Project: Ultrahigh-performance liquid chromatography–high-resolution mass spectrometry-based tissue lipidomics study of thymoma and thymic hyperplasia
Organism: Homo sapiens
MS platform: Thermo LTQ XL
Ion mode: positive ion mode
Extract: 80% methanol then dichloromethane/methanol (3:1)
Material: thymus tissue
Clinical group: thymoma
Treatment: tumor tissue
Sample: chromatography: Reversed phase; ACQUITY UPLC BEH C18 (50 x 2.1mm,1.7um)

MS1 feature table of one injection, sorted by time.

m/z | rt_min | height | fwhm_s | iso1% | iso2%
715.551 | 6.13 | 5.7e4 | 10 | - | -
156.241 | 6.13 | 4.5e4 | 6 | - | -
705.603 | 6.13 | 4.3e4 | 13 | - | -
703.689 | 6.13 | 4.1e4 | 11 | 49 | -
708.557 | 6.13 | 3.4e4 | 11 | - | -
703.412 | 6.13 | 3.3e4 | 7 | 105 | -
176.021 | 6.13 | 3.1e4 | 10 | - | -
156.352 | 6.13 | 2.8e4 | 6 | - | -
685.566 | 6.13 | 2.7e4 | 11 | - | -
703.927 | 6.13 | 1.7e4 | 12 | 129 | -
705.395 | 6.13 | 1.5e4 | 11 | - | -
704.336 | 6.13 | 1.3e4 | 10 | - | -
703.914 | 6.13 | 1.3e4 | 11 | - | -
706.437 | 6.13 | 1.2e4 | 7 | - | -
705.437 | 6.13 | 1.2e4 | 8 | - | -
703.938 | 6.13 | 1.2e4 | 12 | - | -
704.746 | 6.13 | 1.2e4 | 5 | - | -
704.178 | 6.13 | 1.2e4 | 8 | - | -
709.028 | 6.13 | 1.1e4 | 13 | - | -
717.055 | 6.13 | 1.1e4 | 9 | - | -
762.598 | 6.13 | 1.1e4 | 14 | - | -
775.544 | 6.13 | 9.1e3 | 16 | - | -
718.552 | 6.13 | 8.6e3 | 9 | - | -
703.846 | 6.15 | 2.8e4 | 9 | 59 | -
704.480 | 6.15 | 2.5e4 | 11 | 64 | 70
703.784 | 6.15 | 2.4e4 | 13 | 36 | 42
703.310 | 6.15 | 2.4e4 | 10 | 131 | -
200.050 | 6.15 | 2.3e4 | 6 | - | -
703.323 | 6.15 | 2.2e4 | 10 | 108 | -
703.879 | 6.15 | 1.8e4 | 11 | 98 | -
704.071 | 6.15 | 1.3e4 | 10 | 121 | -
338.331 | 6.15 | 1.3e4 | 12 | - | -
704.021 | 6.15 | 1.2e4 | 8 | 141 | -
703.949 | 6.15 | 1.1e4 | 13 | 89 | -
200.047 | 6.15 | 1.0e4 | 6 | - | -
752.557 | 6.16 | 6.2e4 | 9 | - | -
175.896 | 6.16 | 6.0e4 | 13 | 16 | -
741.529 | 6.16 | 5.9e4 | 10 | 42 | -
808.566 | 6.16 | 4.3e4 | 10 | - | -
728.517 | 6.16 | 2.8e4 | 8 | 34 | -
